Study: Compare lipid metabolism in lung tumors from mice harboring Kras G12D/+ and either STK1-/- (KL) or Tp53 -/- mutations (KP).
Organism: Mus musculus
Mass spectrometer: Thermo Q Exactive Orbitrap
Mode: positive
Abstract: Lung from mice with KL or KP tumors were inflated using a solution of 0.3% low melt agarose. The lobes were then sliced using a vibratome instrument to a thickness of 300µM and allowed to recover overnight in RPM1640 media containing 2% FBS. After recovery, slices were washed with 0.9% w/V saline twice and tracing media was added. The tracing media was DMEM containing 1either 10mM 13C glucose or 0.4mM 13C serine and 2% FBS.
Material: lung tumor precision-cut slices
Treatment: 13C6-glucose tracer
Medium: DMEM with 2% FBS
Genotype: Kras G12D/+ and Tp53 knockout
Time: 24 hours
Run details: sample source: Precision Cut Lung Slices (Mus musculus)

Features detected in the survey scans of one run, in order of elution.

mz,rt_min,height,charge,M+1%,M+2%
740.523,13.79,7.4e5,1,53,-
874.654,13.80,3.0e6,1,66,-
937.844,13.80,1.5e6,-,-,-
844.736,13.80,1.3e6,-,-,-
929.758,13.80,1.3e6,-,-,-
804.780,13.80,1.1e6,1,59,-
753.720,13.80,6.7e5,-,-,-
917.732,13.81,1.2e6,-,-,-
876.684,13.81,1.0e6,1,46,-
935.840,13.81,7.9e5,-,-,-
912.831,13.81,7.4e5,-,-,-
751.714,13.81,7.4e5,-,-,-
743.687,13.81,5.5e6,1,46,-
826.633,13.81,4.6e6,1,49,14
952.745,13.81,2.8e6,-,-,-
740.677,13.81,2.3e6,1,58,31
894.705,13.81,1.9e6,-,-,-
932.768,13.81,1.5e6,-,-,-
914.793,13.81,1.3e6,1,74,-
928.776,13.81,1.3e6,-,-,-
732.591,13.81,1.3e6,1,56,-
749.706,13.81,8.0e5,-,-,-
916.833,13.82,2.3e6,-,-,-
599.503,13.82,1.2e6,1,56,-
988.806,13.82,9.0e5,-,-,-
845.738,13.82,8.8e5,-,-,-
772.666,13.82,7.5e5,-,-,-
761.587,13.82,7.1e5,-,-,-
594.546,13.83,4.8e6,1,40,-
835.794,13.83,4.2e6,-,-,-
808.622,13.83,2.1e6,1,55,-
930.760,13.83,9.6e5,-,-,-
775.677,13.83,9.4e5,-,-,-
903.785,13.83,8.7e5,-,-,-
691.598,13.84,3.0e6,-,-,-
936.840,13.84,1.3e6,-,-,-
1028.790,13.84,7.4e5,1,74,-
829.642,13.84,6.6e5,-,-,-
654.618,13.85,4.0e6,1,46,14
896.693,13.85,2.2e6,1,60,-
738.604,13.85,9.1e5,-,-,-
989.810,13.85,6.3e5,-,-,-
715.598,13.86,9.5e5,1,61,-
878.730,13.87,6.9e6,1,33,-
672.629,13.87,6.5e6,1,50,-
667.527,13.87,5.6e6,1,42,13
772.274,13.87,3.1e6,1,61,39
648.555,13.87,3.1e6,1,46,-
712.588,13.87,2.0e6,1,48,-
1004.866,13.87,1.5e6,-,-,-
694.610,13.87,1.1e6,1,46,-
683.501,13.87,8.0e5,-,-,-
899.702,13.87,7.2e5,-,-,-
895.688,13.88,3.8e6,-,-,-
670.537,13.88,1.5e6,1,38,-
902.781,13.88,1.5e6,-,-,-
836.797,13.88,1.4e6,-,-,-
875.702,13.88,7.9e5,-,-,-
747.701,13.88,7.0e5,-,-,-
929.779,13.88,6.7e5,-,-,-
746.697,13.88,6.6e5,-,-,-
585.524,13.89,3.8e6,1,41,-
933.788,13.89,1.6e6,-,-,-
728.636,13.89,7.7e5,-,-,-
600.556,13.89,7.6e5,1,52,-
670.577,13.90,4.9e6,1,52,12
871.690,13.90,4.6e6,-,-,-
758.606,13.90,2.6e6,-,-,-
608.551,13.90,1.4e6,-,-,-
653.551,13.90,1.4e6,-,-,-
656.561,13.90,8.1e5,1,38,-
874.700,13.90,7.6e5,-,-,-
675.532,13.90,7.3e5,-,-,-
914.767,13.90,7.2e5,-,-,-
910.820,13.92,3.3e6,1,67,-
646.537,13.92,2.7e6,1,47,-
917.836,13.92,1.7e6,1,41,-
568.529,13.92,1.6e6,1,29,-
621.546,13.92,1.5e6,1,48,-
565.519,13.92,1.4e6,1,51,-
774.637,13.92,7.5e5,1,69,-
837.765,13.92,6.6e5,-,-,-
739.607,13.92,6.4e5,-,-,-
970.786,13.93,4.8e6,1,63,-
759.609,13.93,1.4e6,-,-,-
624.556,13.93,1.1e6,1,32,-
900.751,13.93,1.0e6,-,-,-
811.641,13.93,7.2e5,-,-,-
654.554,13.93,6.6e5,-,-,-
643.527,13.94,4.6e6,1,46,-
782.760,13.94,1.3e6,1,65,-
942.695,13.94,9.5e5,1,58,-
860.770,13.94,7.1e5,1,67,-
830.664,13.94,6.7e5,-,-,-
822.755,13.95,1.8e6,1,56,-
1010.911,13.95,1.5e6,1,67,-
780.760,13.95,1.2e6,-,-,-
887.826,13.95,1.1e6,1,51,-
652.642,13.95,9.5e5,1,47,-
777.657,13.95,8.0e5,-,-,-
